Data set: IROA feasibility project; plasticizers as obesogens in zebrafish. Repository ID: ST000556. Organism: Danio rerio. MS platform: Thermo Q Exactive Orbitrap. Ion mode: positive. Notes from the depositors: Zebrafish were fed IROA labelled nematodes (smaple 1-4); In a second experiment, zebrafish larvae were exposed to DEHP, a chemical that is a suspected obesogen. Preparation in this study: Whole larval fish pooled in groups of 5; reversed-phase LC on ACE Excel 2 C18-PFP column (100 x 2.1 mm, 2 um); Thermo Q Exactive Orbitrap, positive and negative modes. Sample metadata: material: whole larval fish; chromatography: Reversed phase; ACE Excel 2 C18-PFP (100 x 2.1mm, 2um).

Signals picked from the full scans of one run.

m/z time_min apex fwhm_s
82.022 9.84 2.1e5 1
173.117 9.84 7.9e4 5
185.117 9.87 2.4e5 3
203.127 9.87 2.3e5 2
162.067 9.87 1.7e5 2
139.111 9.87 7.7e4 4
99.014 9.87 7.7e4 9
150.559 9.87 4.7e4 2
383.204 9.88 4.0e4 3
171.138 9.89 9.3e4 2
153.127 9.89 7.4e4 2
103.037 9.90 7.3e4 73
73.532 9.90 7.6e4 9
381.188 9.91 7.4e4 8
90.521 9.91 5.2e4 2
123.116 9.91 5.0e4 3
209.115 9.91 5.0e4 10
82.022 9.91 2.1e5 3
82.019 9.91 3.9e4 3
90.550 9.92 8.7e4 4
90.503 9.92 9.2e4 5
442.336 9.92 8.2e4 6
102.006 9.93 1.0e5 11
141.127 9.93 4.3e4 6
70.514 9.93 4.2e4 8
99.014 9.94 6.4e4 9
447.293 9.94 4.7e4 5
83.517 9.94 9.1e4 3
83.037 9.94 5.7e4 11
327.217 9.95 7.1e4 2
325.124 9.95 4.5e4 3
255.121 9.95 4.4e4 4
89.507 9.95 2.0e5 12
143.064 9.96 4.7e4 3
223.169 9.96 2.3e5 4
263.162 9.96 1.4e5 3
205.158 9.96 8.0e4 4
82.022 9.96 2.0e5 5
293.076 9.97 1.6e5 2
349.140 9.97 5.7e4 2
193.973 9.97 4.6e4 87
385.183 9.97 4.3e4 3
90.505 9.98 7.2e4 5
102.008 9.98 8.3e4 4
102.062 9.98 7.9e4 3
152.016 9.98 7.1e4 6
222.146 9.98 6.1e4 7
295.151 9.99 5.5e4 3
187.126 10.00 6.9e4 493
83.517 10.00 7.7e4 1
186.149 10.00 5.4e4 14
84.057 10.00 4.9e4 3
111.541 10.01 3.3e5 3
152.561 10.01 2.2e5 3
361.105 10.01 1.5e5 3
108.536 10.01 9.7e4 3
327.192 10.01 8.2e4 3
165.550 10.01 5.7e4 3
602.208 10.01 5.6e4 2
182.544 10.01 4.1e4 2
305.044 10.01 2.2e5 3
150.523 10.01 1.8e5 3
585.240 10.01 1.5e5 1
385.606 10.01 1.2e5 2
164.069 10.01 1.0e5 3
221.093 10.01 1.0e5 2
77.038 10.01 1.0e5 2
273.075 10.01 9.9e4 2
200.164 10.01 9.3e4 9
143.031 10.01 8.3e4 3
582.234 10.01 7.8e4 2
629.204 10.01 6.0e4 2
133.101 10.01 5.8e4 24
441.671 10.01 5.6e4 2
323.054 10.01 4.3e4 3
160.530 10.01 4.2e4 3
563.259 10.01 4.1e4 2
131.533 10.01 4.0e4 7
313.175 10.01 3.8e4 2
248.052 10.02 2.1e5 2
201.055 10.02 1.9e5 2
357.574 10.02 1.9e5 2
160.550 10.02 1.8e5 2
141.518 10.02 1.8e5 3
151.112 10.02 1.7e5 22
132.512 10.02 1.4e5 3
320.088 10.02 1.4e5 2
91.054 10.02 1.3e5 2
401.101 10.02 1.2e5 2
413.639 10.02 1.1e5 2
175.536 10.02 1.1e5 3
159.531 10.02 1.1e5 3
118.065 10.02 1.1e5 2
882.337 10.02 1.1e5 2
194.052 10.02 1.0e5 3
121.065 10.02 9.9e4 2
155.022 10.02 8.4e4 3
143.555 10.02 7.8e4 3
181.825 10.02 7.7e4 1
883.330 10.02 7.2e4 2
489.081 10.02 6.1e4 1
168.536 10.02 4.8e4 1
377.078 10.02 4.5e4 2
343.126 10.02 4.3e4 1
183.020 10.02 4.1e4 1
607.223 10.02 3.1e5 2
107.049 10.02 2.5e5 2
131.031 10.02 1.9e5 3
601.208 10.02 1.5e5 3
208.060 10.02 1.4e5 2
113.036 10.02 1.0e5 3
164.028 10.02 9.3e4 2
501.156 10.02 9.2e4 2
445.089 10.02 6.0e4 2
120.056 10.02 5.6e4 3
182.335 10.02 5.4e4 1
164.047 10.02 5.4e4 2
103.054 10.02 5.2e4 1
261.055 10.02 4.8e4 3
137.059 10.02 4.7e4 2
98.097 10.02 4.3e4 1
242.174 10.02 3.9e4 1
172.058 10.02 2.2e5 3
139.018 10.02 1.7e5 174
326.096 10.02 1.5e5 2
346.069 10.02 1.0e5 3
366.085 10.02 6.1e4 3
904.314 10.02 4.0e4 2
362.110 10.02 3.9e4 2
402.131 10.03 8.2e4 4
140.538 10.03 6.6e4 3
152.036 10.03 5.5e4 2
379.117 10.03 4.5e4 3
169.122 10.03 1.9e5 22
100.529 10.03 5.8e4 2
205.097 10.03 4.5e4 2
153.540 10.03 4.0e4 1
252.156 10.04 1.2e5 2
230.175 10.04 2.4e5 2
212.164 10.04 1.2e5 2
209.115 10.04 6.8e4 4
83.517 10.04 6.3e4 2
155.107 10.05 1.5e5 5
265.081 10.05 8.2e4 4
187.133 10.05 6.1e4 2
119.086 10.06 6.0e4 9
162.076 10.06 1.8e5 2
90.507 10.06 7.6e4 7
70.514 10.06 4.5e4 18
116.071 10.07 4.4e4 10
191.104 10.07 2.1e5 11
82.022 10.07 1.9e5 3
263.162 10.07 1.3e5 3
90.506 10.07 7.5e4 2
89.507 10.07 1.9e5 7
342.263 10.07 4.1e4 2
195.161 10.07 3.9e4 2
349.257 10.07 3.8e4 2
223.169 10.08 1.5e5 3
216.195 10.08 9.8e4 2
238.178 10.08 7.9e4 2
73.532 10.08 6.6e4 6
353.221 10.08 6.3e4 2
90.503 10.08 8.2e4 1
237.109 10.09 5.9e4 3
158.190 10.09 4.4e4 3
84.960 10.09 1.4e5 84
89.507 10.10 1.9e5 7
90.548 10.10 9.3e4 24
307.091 10.10 6.1e4 2
82.019 10.10 4.6e4 4
90.507 10.11 6.2e4 3
96.526 10.11 4.3e4 12
313.162 10.11 4.0e4 7
377.185 10.11 1.9e5 3
385.182 10.11 5.9e4 4
339.120 10.11 4.0e4 4
73.532 10.12 6.6e4 1
82.022 10.13 2.0e5 4
295.152 10.14 6.4e4 3
225.112 10.14 6.2e4 3
90.550 10.15 6.9e4 2
99.014 10.15 6.5e4 16
162.076 10.15 1.3e5 2
94.521 10.16 4.3e4 51
97.534 10.16 4.1e4 35
83.517 10.16 8.0e4 2
82.022 10.17 2.1e5 3
323.145 10.17 1.4e5 2
353.156 10.17 4.5e4 2
318.190 10.17 4.8e4 2
279.204 10.17 4.4e4 2
311.146 10.18 1.9e5 2
102.006 10.18 1.0e5 9
83.517 10.18 7.8e4 1
77.999 10.18 4.4e4 31
213.146 10.19 3.3e5 3
381.187 10.19 5.7e4 5
191.164 10.19 2.6e5 3
90.550 10.19 7.9e4 2
